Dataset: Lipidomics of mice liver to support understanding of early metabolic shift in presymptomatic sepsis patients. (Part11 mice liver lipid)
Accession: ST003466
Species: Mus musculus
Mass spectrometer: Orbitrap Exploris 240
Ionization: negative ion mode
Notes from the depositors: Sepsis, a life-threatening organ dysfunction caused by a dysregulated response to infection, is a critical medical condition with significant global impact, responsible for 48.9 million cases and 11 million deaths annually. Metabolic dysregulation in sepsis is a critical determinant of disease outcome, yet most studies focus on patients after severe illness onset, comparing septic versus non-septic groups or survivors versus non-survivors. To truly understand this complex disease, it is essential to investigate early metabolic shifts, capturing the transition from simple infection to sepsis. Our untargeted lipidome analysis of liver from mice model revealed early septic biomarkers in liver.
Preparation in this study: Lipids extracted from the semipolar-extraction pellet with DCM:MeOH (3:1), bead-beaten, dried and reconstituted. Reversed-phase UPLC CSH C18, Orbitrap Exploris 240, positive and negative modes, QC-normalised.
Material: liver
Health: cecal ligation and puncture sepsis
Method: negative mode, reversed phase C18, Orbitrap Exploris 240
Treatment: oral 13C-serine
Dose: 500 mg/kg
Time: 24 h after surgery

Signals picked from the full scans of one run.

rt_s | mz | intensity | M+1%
473 | 858.453 | 1.9e5 | 57
473 | 890.456 | 1.3e5 | -
473 | 942.470 | 1.3e5 | -
473 | 739.424 | 1.1e5 | -
473 | 926.428 | 9.7e4 | 74
473 | 949.514 | 8.6e4 | -
473 | 1028.527 | 7.1e4 | -
473 | 994.415 | 6.6e4 | -
474 | 886.441 | 1.1e5 | -
474 | 921.479 | 9.3e4 | 68
474 | 950.462 | 9.2e4 | -
474 | 801.503 | 8.6e4 | -
474 | 942.408 | 8.6e4 | 47
474 | 1134.398 | 7.6e4 | -
474 | 885.449 | 7.0e4 | -
474 | 982.446 | 6.9e4 | -
474 | 823.480 | 2.1e5 | -
474 | 943.478 | 1.2e5 | -
474 | 1033.547 | 8.1e4 | -
474 | 925.440 | 7.8e4 | -
474 | 882.538 | 5.9e4 | -
475 | 1066.411 | 1.6e5 | 58
475 | 876.490 | 1.3e5 | -
475 | 864.454 | 1.1e5 | 48
475 | 1072.429 | 8.1e4 | 71
475 | 891.465 | 7.7e4 | -
475 | 929.432 | 6.3e4 | -
476 | 1004.440 | 2.3e5 | 59
476 | 512.166 | 1.3e5 | -
476 | 222.028 | 1.1e5 | -
476 | 1020.415 | 7.0e4 | 74
476 | 954.431 | 6.3e4 | -
476 | 514.164 | 6.2e4 | -
476 | 502.138 | 2.0e5 | 28
476 | 229.874 | 1.5e5 | -
476 | 299.919 | 7.0e4 | -
478 | 260.932 | 7.1e4 | -
480 | 225.897 | 2.8e5 | -
480 | 215.868 | 2.6e5 | -
480 | 229.921 | 1.8e5 | -
480 | 217.865 | 1.4e5 | -
480 | 241.946 | 1.2e5 | -
480 | 271.921 | 1.0e5 | -
480 | 227.894 | 9.8e4 | -
480 | 246.965 | 8.8e4 | -
480 | 1068.067 | 8.5e4 | -
480 | 313.968 | 8.0e4 | -
480 | 1063.128 | 8.0e4 | 97
480 | 1038.132 | 7.8e4 | 104
480 | 367.907 | 6.1e4 | -
480 | 231.871 | 5.9e4 | -
480 | 322.887 | 5.8e4 | -
480 | 836.580 | 1.7e5 | 65
480 | 1055.093 | 9.3e4 | -
481 | 1090.104 | 2.1e5 | -
481 | 440.888 | 2.0e5 | -
481 | 570.846 | 9.7e4 | -
481 | 1090.183 | 6.7e4 | -
481 | 1066.067 | 6.4e4 | -
481 | 204.957 | 5.8e4 | -
482 | 978.231 | 2.5e5 | 80
482 | 993.200 | 1.7e5 | -
482 | 1065.212 | 1.6e5 | 86
482 | 1063.228 | 1.4e5 | 98
482 | 1179.161 | 9.8e4 | 70
482 | 1020.430 | 8.2e4 | -
482 | 1091.180 | 7.6e4 | -
482 | 1099.447 | 6.9e4 | -
482 | 1080.112 | 6.3e4 | 103
482 | 1034.160 | 6.3e4 | -
482 | 1008.461 | 6.2e4 | -
482 | 1078.111 | 6.1e4 | -
482 | 1113.225 | 5.8e4 | -
482 | 315.075 | 3.1e5 | 18
482 | 240.059 | 1.9e5 | -
482 | 994.202 | 1.8e5 | 96
482 | 224.028 | 1.8e5 | -
482 | 241.056 | 1.6e5 | -
482 | 372.901 | 1.5e5 | -
482 | 1177.159 | 7.6e4 | 71
482 | 576.863 | 7.2e4 | -
482 | 976.233 | 7.0e4 | -
482 | 987.209 | 6.5e4 | 71
483 | 387.097 | 2.7e5 | 35
483 | 968.485 | 1.8e5 | -
483 | 1100.133 | 1.4e5 | 93
483 | 378.918 | 1.1e5 | -
483 | 742.538 | 7.4e4 | -
483 | 1089.184 | 7.3e4 | -
483 | 1070.064 | 7.0e4 | 68
483 | 638.833 | 6.2e4 | -
484 | 1091.106 | 2.3e5 | 108
484 | 1079.112 | 8.3e4 | -
484 | 947.495 | 7.1e4 | 88
484 | 825.483 | 7.1e4 | -
484 | 1228.403 | 6.3e4 | -
484 | 811.531 | 6.2e4 | -
484 | 1035.159 | 6.1e4 | -
484 | 822.481 | 3.0e5 | -
484 | 297.047 | 2.9e5 | 25
484 | 977.230 | 2.8e5 | -
484 | 1024.437 | 1.9e5 | 59
484 | 776.522 | 1.5e5 | 54
484 | 920.563 | 1.3e5 | 59
484 | 1160.414 | 1.0e5 | 72
484 | 1098.443 | 9.9e4 | -
484 | 979.451 | 9.6e4 | -
484 | 955.552 | 7.5e4 | -
484 | 1036.409 | 7.4e4 | -
484 | 1023.433 | 7.2e4 | -
484 | 1077.111 | 7.0e4 | -
484 | 892.468 | 6.3e4 | -
484 | 1021.427 | 6.0e4 | 76
484 | 965.476 | 5.8e4 | -
484 | 669.119 | 5.7e4 | -
485 | 862.490 | 2.9e5 | 55
485 | 461.116 | 1.8e5 | 47
485 | 1092.427 | 1.7e5 | 59
485 | 507.121 | 8.6e4 | -
485 | 946.440 | 7.9e4 | -
485 | 981.228 | 7.4e4 | -
485 | 984.456 | 6.3e4 | -
485 | 265.148 | 6.2e4 | -
485 | 884.471 | 2.0e5 | 56
485 | 878.505 | 1.9e5 | 66
485 | 225.025 | 1.1e5 | -
485 | 909.448 | 9.1e4 | 76
485 | 969.491 | 9.1e4 | -
485 | 994.484 | 9.0e4 | 59
485 | 579.069 | 7.4e4 | -
485 | 955.445 | 6.9e4 | -
485 | 827.518 | 6.6e4 | -
486 | 1030.455 | 2.6e5 | 48
486 | 898.501 | 1.3e5 | 64
486 | 952.438 | 1.3e5 | 74
486 | 978.441 | 9.2e4 | -
486 | 906.447 | 8.2e4 | -
486 | 911.464 | 7.2e4 | -
486 | 940.548 | 6.5e4 | -
486 | 227.494 | 5.7e4 | -
487 | 840.575 | 2.3e5 | 61
487 | 926.499 | 2.1e5 | 62
487 | 849.495 | 2.1e5 | -
487 | 824.481 | 1.5e5 | -
487 | 946.491 | 1.1e5 | -
487 | 835.520 | 9.3e4 | -
487 | 886.450 | 7.9e4 | -
487 | 976.481 | 6.4e4 | -
487 | 916.472 | 1.2e5 | 73
487 | 1046.428 | 9.1e4 | -
487 | 968.422 | 7.6e4 | 93
487 | 903.503 | 6.1e4 | -
488 | 903.153 | 1.7e5 | 82
488 | 927.561 | 1.3e5 | 52
488 | 764.450 | 1.1e5 | -
488 | 982.532 | 7.5e4 | 75
489 | 865.590 | 1.9e5 | 55
489 | 815.178 | 1.7e5 | -
489 | 343.994 | 1.6e5 | -
489 | 862.596 | 1.4e5 | 57
489 | 837.186 | 1.2e5 | 42
489 | 897.482 | 9.8e4 | -
489 | 653.088 | 6.5e4 | -
489 | 933.579 | 6.0e4 | -
489 | 1480.039 | 2.7e5 | 90
489 | 896.185 | 2.3e5 | 69
489 | 816.178 | 1.6e5 | 78
489 | 421.226 | 1.5e5 | 27
489 | 922.577 | 1.2e5 | -
489 | 933.107 | 1.0e5 | 60
490 | 848.487 | 2.8e5 | -
490 | 796.597 | 1.4e5 | -
490 | 932.106 | 1.0e5 | -
490 | 973.421 | 9.5e4 | -
490 | 971.418 | 6.0e4 | -
490 | 1467.111 | 5.8e4 | 77
490 | 522.195 | 5.7e4 | -
491 | 239.949 | 1.7e5 | -
491 | 860.438 | 1.1e5 | -
491 | 901.441 | 9.0e4 | -
491 | 291.200 | 6.0e4 | -
491 | 787.574 | 5.9e4 | -
491 | 1042.411 | 1.7e5 | 63
491 | 975.427 | 1.2e5 | -
491 | 859.435 | 9.1e4 | -
491 | 890.533 | 7.2e4 | -
491 | 1094.508 | 6.8e4 | -
491 | 1104.384 | 5.7e4 | -
492 | 491.359 | 3.0e5 | 32
492 | 798.469 | 2.2e5 | -
492 | 813.478 | 1.9e5 | -
492 | 852.494 | 1.2e5 | -
492 | 777.503 | 1.0e5 | 45
492 | 929.434 | 9.1e4 | 61
492 | 856.435 | 8.9e4 | -
492 | 905.432 | 7.2e4 | -
492 | 719.523 | 6.9e4 | -
492 | 715.446 | 5.8e4 | -
493 | 567.088 | 2.6e5 | 43
493 | 799.480 | 2.1e5 | 45
